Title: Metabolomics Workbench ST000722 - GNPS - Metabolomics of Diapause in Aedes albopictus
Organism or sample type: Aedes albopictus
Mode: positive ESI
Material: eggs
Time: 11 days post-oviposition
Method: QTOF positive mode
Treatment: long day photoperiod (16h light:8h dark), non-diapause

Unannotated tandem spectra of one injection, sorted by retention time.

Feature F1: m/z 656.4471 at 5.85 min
137.0580 100
217.0150 32
309.0479 57
576.4810 68
576.5044 92
591.3625 33
621.4167 30
638.4543 13
639.4443 32
639.5406 30

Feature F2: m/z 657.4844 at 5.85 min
121.0649 11
201.0205 5
543.4783 4
560.5024 24
623.4392 11
640.4621 100
657.4816 11

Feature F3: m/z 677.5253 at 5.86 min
184.0710 3
208.2049 7
352.3252 3
518.4897 33
536.4959 100
616.4772 3
659.5083 10
677.5156 97

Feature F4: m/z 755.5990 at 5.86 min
125.0000 3
184.0723 100
185.0782 6
614.5301 2
694.4333 2
731.5421 4
732.5370 3
738.5209 3
753.5244 3

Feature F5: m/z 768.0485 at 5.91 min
184.0730 44
573.4948 14
578.5261 61
579.5258 19
595.4648 13
719.4523 17
720.4648 18
756.5582 100
757.5629 83
768.0381 25

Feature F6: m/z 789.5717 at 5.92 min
603.5366 15
604.5388 100
648.5081 22
731.5391 4

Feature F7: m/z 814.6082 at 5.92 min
184.0738 12
628.5417 3
629.5422 14
756.5554 100
814.6003 23

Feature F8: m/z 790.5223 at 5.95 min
361.2744 3
362.2774 5
363.2812 3
603.5348 12
604.5381 21
605.5423 80
647.4999 9
648.5078 16
649.5108 100
732.5479 5

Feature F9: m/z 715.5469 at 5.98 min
573.4877 15
574.4901 100

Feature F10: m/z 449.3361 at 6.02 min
59.0624 42
449.3398 100

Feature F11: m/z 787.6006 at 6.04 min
164.0069 2
184.0730 9
185.0730 2
601.5134 3
602.5251 24
603.5413 2
646.4888 11
727.5609 4
744.4612 6
787.5923 100

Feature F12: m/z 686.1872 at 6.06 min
223.0648 18
267.0027 9
279.1600 9
281.0502 27
297.0823 13
355.0694 74
371.1028 62
391.2847 26
429.0906 13
686.1843 100
